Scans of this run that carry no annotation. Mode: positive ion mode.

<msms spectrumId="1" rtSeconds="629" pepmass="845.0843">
<moz>186.127 233.180 563.377 843.570 845.083</moz>
<relInt>2 2 2 7 100</relInt>
</msms>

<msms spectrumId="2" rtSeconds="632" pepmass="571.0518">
<moz>569.307 571.054</moz>
<relInt>5 100</relInt>
</msms>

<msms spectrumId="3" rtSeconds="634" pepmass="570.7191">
<moz>249.060 570.720</moz>
<relInt>5 100</relInt>
</msms>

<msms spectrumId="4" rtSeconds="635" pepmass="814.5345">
<moz>87.043 99.081 200.121 258.161 417.247 475.283 533.331 591.374 649.414 707.461 791.532 792.024 812.075 814.534</moz>
<relInt>2 3 2 2 3 2 2 2 3 2 2 3 2 100</relInt>
</msms>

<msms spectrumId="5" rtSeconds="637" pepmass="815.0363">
<moz>87.043 117.092 200.118 417.244 591.373 649.402 707.455 765.510 791.541 792.046 792.536 815.038</moz>
<relInt>2 2 2 2 1 2 1 2 4 1 2 100</relInt>
</msms>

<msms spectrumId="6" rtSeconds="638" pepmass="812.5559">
<moz>87.045 154.080 417.245 475.284 591.389 707.454 791.533 792.051</moz>
<relInt>34 34 51 45 38 42 100 63</relInt>
</msms>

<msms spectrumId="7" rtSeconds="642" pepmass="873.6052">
<moz>117.089 118.093 175.133 186.124 190.908 215.146 563.372 621.417 873.604</moz>
<relInt>2 2 2 2 2 2 2 2 100</relInt>
</msms>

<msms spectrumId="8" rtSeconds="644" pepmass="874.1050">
<moz>99.081 117.089 184.071 186.123 313.196 389.255 447.291 505.342 621.419 679.458 795.541 853.602 872.589 874.106</moz>
<relInt>1 1 1 1 1 2 1 1 1 1 1 1 9 100</relInt>
</msms>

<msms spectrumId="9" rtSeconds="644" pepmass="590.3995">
<moz>587.549 588.548 590.401</moz>
<relInt>6 5 100</relInt>
</msms>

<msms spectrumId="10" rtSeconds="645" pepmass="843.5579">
<moz>87.045 359.199 417.250 475.286 476.295 591.376 649.404 707.466 765.499 820.554 821.042 823.547 843.558</moz>
<relInt>2 1 2 2 1 2 3 2 1 1 1 2 100</relInt>
</msms>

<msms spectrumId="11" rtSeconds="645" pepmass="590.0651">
<moz>154.081 447.292 587.552 590.064</moz>
<relInt>3 3 7 100</relInt>
</msms>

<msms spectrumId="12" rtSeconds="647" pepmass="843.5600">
<moz>87.045 200.115 417.244 475.285 533.329 591.372 649.426 757.004 765.493 820.553 821.062 821.573 823.552 843.557</moz>
<relInt>2 2 2 2 2 1 1 1 1 2 2 1 1 100</relInt>
</msms>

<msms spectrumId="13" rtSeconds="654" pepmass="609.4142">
<moz>299.317 563.555 607.529 609.413</moz>
<relInt>4 5 11 100</relInt>
</msms>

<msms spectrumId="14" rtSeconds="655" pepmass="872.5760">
<moz>200.117 417.245 475.290 476.289 533.334 591.373 649.411 707.457 708.453 823.538 849.579 850.071 870.602 872.578</moz>
<relInt>1 3 2 1 2 2 2 2 1 1 2 1 2 100</relInt>
</msms>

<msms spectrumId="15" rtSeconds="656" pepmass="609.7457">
<moz>280.265 351.224 389.254 496.312 607.408 607.533 609.748</moz>
<relInt>2 2 2 2 3 5 100</relInt>
</msms>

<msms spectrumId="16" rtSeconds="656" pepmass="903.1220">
<moz>117.090 175.132 186.121 447.293 563.380 621.421 679.457 737.504 795.548 872.573 900.682 901.617 903.127</moz>
<relInt>2 2 2 2 2 2 2 3 2 2 2 9 100</relInt>
</msms>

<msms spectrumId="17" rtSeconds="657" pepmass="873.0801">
<moz>87.044 200.120 203.131 417.243 475.284 534.336 591.375 649.417 765.499 849.562 850.574 870.596 871.115 873.079</moz>
<relInt>2 2 1 2 2 1 2 2 1 2 2 2 2 100</relInt>
</msms>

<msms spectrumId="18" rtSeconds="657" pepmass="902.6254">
<moz>87.044 117.089 175.133 389.254 447.295 505.336 563.387 621.419 679.472 737.498 738.505 795.551 873.066 902.623</moz>
<relInt>1 1 1 2 2 1 1 2 1 2 1 1 1 100</relInt>
</msms>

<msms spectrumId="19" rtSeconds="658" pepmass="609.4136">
<moz>438.288 447.293 563.557 606.432 607.524 609.413</moz>
<relInt>2 3 2 2 2 100</relInt>
</msms>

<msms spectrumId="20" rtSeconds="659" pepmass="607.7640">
<moz>310.314 409.269 505.336 605.421</moz>
<relInt>70 89 66 100</relInt>
</msms>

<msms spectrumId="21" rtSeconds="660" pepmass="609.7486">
<moz>282.282 447.294 448.293 496.337 607.529 609.747</moz>
<relInt>2 2 1 1 1 100</relInt>
</msms>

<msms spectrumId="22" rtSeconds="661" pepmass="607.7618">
<moz>280.267 563.377 605.387 605.434</moz>
<relInt>76 88 80 100</relInt>
</msms>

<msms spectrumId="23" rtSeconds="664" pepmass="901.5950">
<moz>87.048 200.121 203.127 389.255 475.283 591.371 649.417 737.501 765.491 881.577 899.134 899.624 901.597</moz>
<relInt>2 1 2 2 2 5 2 2 2 2 2 3 100</relInt>
</msms>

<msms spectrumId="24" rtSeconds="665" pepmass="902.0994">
<moz>87.046 99.082 417.251 475.288 533.326 591.374 649.422 765.513 766.498 878.595 881.576 899.625 900.116 902.102</moz>
<relInt>2 2 2 2 1 2 3 2 1 2 2 2 2 100</relInt>
</msms>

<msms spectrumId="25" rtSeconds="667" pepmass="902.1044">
<moz>157.125 200.122 417.246 475.290 533.332 592.394 649.415 707.467 765.493 766.493 879.100 881.601 899.115 902.101</moz>
<relInt>1 1 1 2 2 1 1 2 2 1 2 1 1 100</relInt>
</msms>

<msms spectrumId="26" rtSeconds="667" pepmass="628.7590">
<moz>505.341 585.530 625.377 628.760</moz>
<relInt>4 4 7 100</relInt>
</msms>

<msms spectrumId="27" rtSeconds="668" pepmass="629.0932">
<moz>190.900 447.283 629.094</moz>
<relInt>3 2 100</relInt>
</msms>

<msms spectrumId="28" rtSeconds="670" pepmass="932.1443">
<moz>175.133 215.149 577.532 621.419 679.464 902.086 930.625 932.148</moz>
<relInt>2 2 2 3 2 2 6 100</relInt>
</msms>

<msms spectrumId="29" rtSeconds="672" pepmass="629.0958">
<moz>157.103 244.161 331.216 351.223 380.248 409.266 438.288 447.293 467.311 505.339 563.364 621.416 629.095</moz>
<relInt>1 1 1 1 1 2 1 2 1 2 1 1 100</relInt>
</msms>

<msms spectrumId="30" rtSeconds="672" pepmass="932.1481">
<moz>186.119 206.139 302.210 447.298 505.337 621.423 679.463 680.461 737.509 795.542 911.626 930.154 930.625 932.148</moz>
<relInt>1 1 1 2 1 1 2 1 2 2 1 1 17 100</relInt>
</msms>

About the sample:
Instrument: maXis
Run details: method: C18 RP-UHPLC, positive, maXis Impact; run type: blank
Project: GFOP - Food - Plate7 cheese
